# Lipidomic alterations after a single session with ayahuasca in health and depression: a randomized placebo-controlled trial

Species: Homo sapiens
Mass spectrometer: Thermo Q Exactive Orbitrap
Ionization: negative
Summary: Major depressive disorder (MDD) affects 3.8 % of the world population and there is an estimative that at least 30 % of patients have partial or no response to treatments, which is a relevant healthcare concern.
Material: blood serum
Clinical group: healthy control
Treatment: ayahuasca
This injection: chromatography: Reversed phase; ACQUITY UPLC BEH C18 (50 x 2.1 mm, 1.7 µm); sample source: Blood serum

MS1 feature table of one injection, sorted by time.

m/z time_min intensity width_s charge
412.8960 8.23 1.8e5 33 -
690.3386 8.23 1.8e5 12 -
717.4618 8.23 1.7e5 10 -
871.6908 8.23 1.1e5 11 -
331.1765 8.23 1.1e5 4 -
345.1555 8.23 1.0e5 6 -
840.5770 8.23 8.7e4 4 -
242.2208 8.24 2.9e5 52 -
141.0921 8.24 1.6e5 15 -
224.9931 8.24 1.3e5 11 -
818.5915 8.24 1.2e5 21 -
445.2429 8.24 1.1e5 12 -
113.0609 8.24 1.1e5 39 -
257.2399 8.24 1.1e5 5 -
453.3946 8.24 1.0e5 12 -
517.2803 8.24 9.3e4 8 -
465.5672 8.25 2.2e5 14 -
144.1111 8.25 2.0e5 152 -
351.2208 8.25 1.4e5 23 -
298.2470 8.25 1.3e5 14 -
241.1447 8.25 1.3e5 41 -
440.2505 8.25 1.1e5 7 -
126.9873 8.25 1.1e5 7 -
215.1652 8.25 9.0e4 7 -
312.8992 8.27 1.7e5 3 -
691.5612 8.27 1.5e5 8 -
485.2136 8.27 1.4e5 23 -
287.0448 8.27 1.3e5 13 -
241.1811 8.27 1.2e5 8 -
300.2627 8.27 1.2e5 39 -
461.2403 8.27 1.1e5 7 -
361.1870 8.27 9.0e4 39 -
157.0506 8.28 1.8e5 26 -
155.1077 8.28 1.6e5 7 -
641.2610 8.28 1.5e5 8 -
358.9458 8.28 1.4e5 20 -
473.2830 8.28 1.3e5 4 -
259.1188 8.28 1.2e5 24 -
393.1711 8.28 1.1e5 24 -
267.2330 8.29 1.9e5 32 -
474.8536 8.29 1.6e5 38 -
371.1705 8.29 1.5e5 10 -
168.0197 8.29 1.5e5 51 -
257.1032 8.29 1.2e5 5 -
407.2939 8.29 1.2e5 11 -
245.1031 8.29 1.0e5 7 -
183.0047 8.29 9.6e4 5 -
283.1917 8.29 9.6e4 9 -
465.4307 8.30 3.8e5 18 -
141.0111 8.30 2.8e5 7 -
381.3378 8.30 2.3e5 28 -
282.2522 8.30 2.0e5 26 -
141.0611 8.30 1.6e5 46 -
213.0154 8.30 1.3e5 15 -
317.1970 8.30 1.2e5 10 -
246.9943 8.30 1.1e5 12 -
535.4722 8.30 9.4e4 7 -
509.3509 8.32 2.4e5 7 -
126.9050 8.32 1.9e5 29 -
843.5940 8.32 1.6e5 27 -
243.1238 8.32 1.5e5 35 -
495.3180 8.32 1.3e5 22 -
314.9804 8.32 1.3e5 6 -
116.0799 8.32 1.0e5 7 -
354.0141 8.32 9.8e4 12 -
173.1183 8.32 9.5e4 18 -
131.0714 8.32 8.9e4 5 -
285.1710 8.32 8.9e4 11 -
407.2654 8.33 2.6e5 42 -
847.6249 8.33 1.7e5 17 -
178.0955 8.33 1.6e5 44 -
202.0297 8.33 1.6e5 5 -
640.2665 8.33 1.4e5 19 -
217.1080 8.33 1.3e5 4 -
178.1238 8.33 1.2e5 38 -
225.1133 8.33 1.1e5 5 -
285.1344 8.33 9.4e4 7 -
466.2656 8.34 1.3e5 8 -
694.2484 8.34 1.1e5 4 -
122.0329 8.34 9.2e4 6 -
313.1301 8.34 9.0e4 4 -
341.1964 8.34 8.7e4 7 -
366.2693 8.34 8.0e4 4 -
331.1762 8.35 1.4e5 7 -
446.2606 8.35 1.4e5 18 -
490.8724 8.35 1.2e5 7 -
437.0258 8.35 1.1e5 7 -
375.1665 8.36 1.6e5 18 -
466.4338 8.36 1.5e5 18 -
287.9116 8.36 1.5e5 7 -
125.0431 8.36 9.4e4 5 -
418.9138 8.38 1.9e5 42 -
565.3791 8.38 1.4e5 5 -
203.9830 8.38 1.1e5 4 -
846.6205 8.39 3.3e5 39 -
466.5758 8.39 1.6e5 23 -
364.9858 8.39 1.0e5 7 -
118.0412 8.39 9.9e4 7 -
401.2187 8.40 1.6e5 39 -
156.0051 8.40 1.4e5 6 -
396.9835 8.40 1.3e5 10 -
227.1291 8.40 1.2e5 22 -
187.1339 8.40 1.2e5 18 -
375.2031 8.40 1.1e5 11 -
522.2389 8.41 2.4e5 50 -
503.2131 8.43 4.2e5 7 -
137.0275 8.43 3.2e5 6 -
241.1810 8.43 1.5e5 12 -
698.3288 8.43 1.1e5 6 -
545.0152 8.43 9.0e4 4 -
158.9890 8.43 8.6e4 5 -
731.4776 8.44 1.8e5 17 -
257.1030 8.44 1.8e5 9 -
299.1500 8.44 1.6e5 30 -
298.1567 8.44 1.6e5 18 -
203.0296 8.44 1.5e5 7 -
375.9963 8.44 1.5e5 27 -
299.1866 8.44 1.1e5 4 -
315.1812 8.44 8.8e4 4 -
415.2339 8.45 2.1e5 8 -
431.2284 8.45 1.6e5 4 -
227.1655 8.45 1.5e5 42 -
149.0094 8.45 1.3e5 7 -
217.1080 8.45 9.5e4 4 -
853.5899 8.46 4.4e5 11 -
504.2167 8.46 2.1e5 4 -
847.6259 8.46 1.9e5 20 -
271.2282 8.46 1.8e5 31 -
479.3062 8.46 1.5e5 7 -
360.9770 8.46 1.5e5 9 -
482.2249 8.46 1.4e5 4 -
279.9181 8.46 1.4e5 4 -
216.9891 8.46 1.2e5 8 -
529.2693 8.46 1.1e5 15 -
517.3020 8.46 1.0e5 4 -
525.3296 8.47 1.7e5 7 -
301.0777 8.47 1.5e5 17 -
203.0296 8.47 1.4e5 8 -
264.9462 8.47 1.3e5 5 -
305.1609 8.47 1.0e5 5 -
442.9795 8.47 9.8e4 8 -
474.8528 8.47 9.5e4 4 -
311.2956 8.49 4.4e5 42 -
647.5114 8.49 1.3e5 18 -
441.0175 8.49 1.2e5 7 -
333.1555 8.49 9.7e4 6 -
141.0112 8.50 2.9e5 11 -
178.1238 8.50 1.3e5 11 -
173.0820 8.50 8.1e4 5 -
314.9805 8.51 1.7e5 18 -
537.4875 8.51 1.5e5 25 -
196.9944 8.51 1.4e5 33 -
301.1658 8.51 1.4e5 8 -
405.2137 8.51 1.2e5 4 -
371.2079 8.51 1.1e5 10 -
663.3190 8.52 1.9e5 19 -
192.1395 8.52 1.6e5 26 -
127.0401 8.52 1.6e5 9 -
174.9925 8.52 1.3e5 15 -
221.0667 8.52 1.2e5 10 -
662.5285 8.53 4.1e5 31 1
137.0273 8.53 3.7e5 3 -
532.2868 8.53 1.3e5 5 -
438.2778 8.53 1.2e5 10 -
423.3843 8.55 2.5e5 39 -
466.3376 8.55 2.5e5 5 -
285.2709 8.55 2.2e5 38 -
616.2720 8.55 1.8e5 5 -
671.2962 8.55 1.8e5 17 -
168.0302 8.55 1.4e5 15 -
351.2206 8.55 1.1e5 12 -
461.2403 8.55 1.0e5 7 -
466.2654 8.56 1.8e5 10 -
245.9968 8.56 1.5e5 5 -
141.0112 8.57 3.1e5 12 -
185.1183 8.57 2.7e5 26 -
211.1340 8.57 2.0e5 10 -
259.1553 8.57 1.3e5 8 -
327.2542 8.57 1.3e5 15 -
364.9857 8.57 1.2e5 5 -
255.1240 8.57 1.2e5 32 -
255.9490 8.57 1.1e5 8 -
228.2050 8.58 2.0e5 141 -
345.1557 8.58 1.7e5 25 -
495.4421 8.58 1.7e5 12 -
243.1603 8.58 1.6e5 34 -
142.0122 8.58 1.4e5 9 -
446.2609 8.58 1.4e5 12 -
360.0171 8.58 1.3e5 20 -
341.1963 8.58 1.3e5 10 -
558.3033 8.58 1.3e5 6 -
203.9827 8.58 1.2e5 12 -
379.2522 8.60 2.3e5 53 -
660.5539 8.60 1.9e5 12 -
299.1498 8.60 1.7e5 15 -
224.0234 8.60 1.7e5 49 -
378.0590 8.60 1.6e5 15 -
213.0154 8.60 1.1e5 10 -
391.3159 8.61 3.1e5 36 -
465.5676 8.61 3.1e5 17 1
297.2803 8.61 2.5e5 8 -
411.3485 8.61 1.7e5 45 -
245.1032 8.61 8.3e4 6 -
242.1762 8.62 2.6e5 37 -
465.0489 8.62 2.6e5 4 -
855.5925 8.62 2.4e5 31 -
359.1712 8.62 2.2e5 12 -
731.4776 8.62 2.0e5 15 -
687.5727 8.62 1.5e5 7 -
765.2879 8.62 1.3e5 6 -
343.1760 8.62 1.3e5 19 -
593.5156 8.62 1.2e5 7 -
687.5428 8.62 1.2e5 9 -
140.9733 8.62 1.1e5 4 -
664.3204 8.62 1.0e5 7 -
253.2175 8.63 2.3e5 56 -
239.1289 8.63 2.0e5 83 -
270.2524 8.63 1.6e5 37 -
126.9050 8.63 1.3e5 7 -
165.0409 8.63 8.4e4 5 -
465.5746 8.64 4.2e5 4 -
248.0800 8.64 1.6e5 28 -
171.0201 8.64 1.4e5 13 -
200.1738 8.64 1.2e5 9 -
625.2871 8.66 2.0e5 18 -
460.3306 8.66 1.9e5 40 -
141.0615 8.66 1.9e5 60 -
199.1341 8.66 1.8e5 55 -
357.1917 8.66 1.6e5 17 -
182.9887 8.66 9.3e4 9 -
684.5976 8.67 4.2e5 23 -
174.9925 8.67 1.7e5 6 -
479.3058 8.67 1.6e5 23 -
418.3257 8.67 1.3e5 14 -
202.9970 8.67 1.1e5 9 -
276.9432 8.67 1.1e5 7 -
194.9886 8.68 1.5e5 15 -
476.9860 8.68 1.4e5 9 -
116.0800 8.68 1.2e5 4 -
221.9993 8.68 1.0e5 6 -
375.2936 8.69 3.9e5 43 -
391.3054 8.69 3.1e5 14 -
497.3160 8.69 2.7e5 18 -
407.2937 8.69 2.0e5 14 -
466.2654 8.69 1.9e5 4 -
203.9907 8.69 1.8e5 25 -
257.1032 8.69 1.7e5 7 -
216.9890 8.69 1.6e5 8 -
227.1292 8.69 1.5e5 17 -
180.0667 8.69 1.5e5 55 -
257.1396 8.70 2.2e5 57 -
369.3016 8.70 1.9e5 17 -
466.0424 8.70 1.8e5 25 -
425.3644 8.70 1.4e5 8 -
408.2872 8.70 1.3e5 7 -
118.0411 8.70 9.2e4 6 -
480.3253 8.72 4.1e5 81 -
484.2648 8.72 3.1e5 50 -
845.6747 8.72 2.3e5 48 -
775.6134 8.72 2.0e5 12 -
675.5424 8.72 1.7e5 7 -
516.9349 8.72 1.6e5 6 -
475.2533 8.72 1.5e5 6 -
183.0330 8.72 1.5e5 18 -
229.1081 8.72 1.4e5 35 -
433.3161 8.72 1.1e5 4 -
186.1137 8.72 1.1e5 6 -
173.0456 8.72 1.1e5 7 -
474.8529 8.72 9.0e4 5 -
137.0275 8.73 4.0e5 19 -
616.2722 8.73 2.7e5 37 -
202.0294 8.73 2.5e5 4 -
459.2609 8.73 2.2e5 4 -
839.5745 8.73 1.7e5 9 -
412.8961 8.73 1.5e5 4 -
642.2632 8.74 2.0e5 4 -
287.0448 8.74 1.9e5 18 -
681.3027 8.74 1.8e5 13 -
131.0714 8.74 1.5e5 12 -
201.0769 8.74 1.4e5 70 -
163.0401 8.74 1.4e5 7 -
558.2993 8.74 1.2e5 6 -
413.2190 8.74 1.2e5 7 -
531.2851 8.75 4.1e5 55 -
548.3139 8.75 3.8e5 18 -
545.2849 8.75 3.4e5 11 -
417.3408 8.75 3.1e5 29 -
542.3004 8.75 2.9e5 15 -
515.2814 8.75 2.6e5 59 -
291.0077 8.75 2.2e5 23 -
466.3540 8.75 2.0e5 7 -
647.5114 8.75 1.9e5 8 -
245.9969 8.75 1.8e5 14 -
173.0819 8.75 1.8e5 20 -
300.0809 8.75 1.8e5 17 -
466.4336 8.75 1.7e5 6 -
285.2072 8.75 1.6e5 20 -
431.2278 8.75 1.6e5 9 -
215.1290 8.75 1.6e5 20 -
341.1965 8.75 1.5e5 6 -
283.1917 8.75 1.3e5 12 -
259.1188 8.75 1.2e5 18 -
345.2285 8.75 1.0e5 15 -
223.0278 8.75 1.0e5 5 -
604.2526 8.77 3.1e5 13 -
315.1450 8.77 2.2e5 39 -
300.2627 8.77 2.1e5 44 -
509.3155 8.77 1.9e5 12 -
545.0149 8.77 1.9e5 9 -
331.1399 8.77 1.8e5 41 -
717.4619 8.77 1.8e5 23 -
463.2933 8.77 1.7e5 40 -
116.2039 8.77 1.6e5 58 -
225.1130 8.77 1.6e5 8 -
229.1444 8.77 1.4e5 15 -
140.9732 8.77 1.4e5 7 -
141.0624 8.77 1.3e5 8 -
390.2972 8.77 1.1e5 6 -
333.1925 8.77 1.1e5 7 -
465.5670 8.78 3.8e5 17 -
793.5673 8.78 2.6e5 36 -
228.0453 8.78 2.4e5 7 -
840.5769 8.78 1.8e5 9 -
510.3535 8.78 1.5e5 12 -
403.1965 8.78 1.4e5 14 -
387.2033 8.78 1.3e5 33 -
466.3375 8.79 3.0e5 6 -
315.1811 8.79 1.6e5 13 -
689.3623 8.80 1.1e5 4 -
517.2658 8.81 4.4e5 6 1
861.5507 8.81 4.3e5 6 1
580.3389 8.81 2.9e5 5 -
329.1606 8.81 2.1e5 22 -
485.2138 8.81 1.8e5 11 -
415.2330 8.81 1.8e5 38 -
174.9925 8.81 1.8e5 25 -
516.9351 8.81 1.4e5 6 -
389.1824 8.81 1.3e5 8 -
293.8914 8.81 1.2e5 9 -
255.9489 8.81 1.2e5 6 -
459.2624 8.81 1.2e5 6 -
269.2125 8.83 3.1e5 12 -
141.0112 8.83 2.8e5 12 -
387.3296 8.83 1.7e5 17 -
202.9971 8.83 1.7e5 4 -
625.2873 8.83 1.6e5 17 -
305.1605 8.83 1.3e5 5 -
396.9835 8.84 2.1e5 25 -
211.1341 8.84 1.9e5 40 -
200.9452 8.84 1.4e5 16 -
581.5162 8.84 1.3e5 7 -
378.0594 8.84 1.3e5 12 -
283.1554 8.84 1.1e5 6 -
691.5602 8.85 2.2e5 38 -
545.2279 8.85 1.7e5 8 -
282.2523 8.85 1.4e5 7 -
127.0401 8.85 1.3e5 37 -
425.3646 8.85 1.2e5 6 -
304.9642 8.86 2.5e5 54 -
525.3095 8.86 2.2e5 57 -
433.3165 8.86 1.8e5 5 -
449.0991 8.86 1.7e5 7 -
243.1603 8.86 1.7e5 15 -
619.3242 8.86 1.4e5 20 -
474.8528 8.86 1.2e5 13 -
429.2120 8.86 1.2e5 7 -
183.0048 8.86 1.2e5 4 -
694.3022 8.87 1.9e5 7 -
217.0877 8.87 1.6e5 50 -
434.8602 8.87 1.3e5 5 -
173.1183 8.87 1.0e5 7 -
389.2899 8.89 2.5e5 32 -
379.2523 8.89 2.3e5 24 -
476.9853 8.89 1.8e5 4 -
216.9174 8.89 1.8e5 38 -
140.9721 8.89 1.6e5 89 -
664.3216 8.89 1.5e5 5 -
209.0044 8.89 1.5e5 60 -
113.0610 8.89 1.0e5 4 -
931.5693 8.90 2.0e5 12 -
717.4628 8.90 2.0e5 16 -
264.9464 8.90 1.8e5 12 -
203.0295 8.90 1.7e5 20 -
549.2949 8.90 1.7e5 16 -
203.9828 8.90 1.4e5 16 -
227.1653 8.90 1.2e5 6 -
200.1738 8.90 1.0e5 7 -
325.3113 8.91 3.1e5 46 -
463.3284 8.91 2.0e5 39 -
446.2607 8.91 1.5e5 12 -
732.4810 8.91 1.4e5 6 -
137.0275 8.92 3.9e5 9 -
202.0296 8.92 3.1e5 7 -
441.0182 8.92 1.8e5 16 -
487.2102 8.92 1.7e5 4 -
299.1499 8.92 1.4e5 4 -
415.1982 8.92 1.2e5 10 -
141.0111 8.93 2.9e5 10 -
698.3298 8.93 2.4e5 28 -
407.2938 8.93 2.1e5 7 -
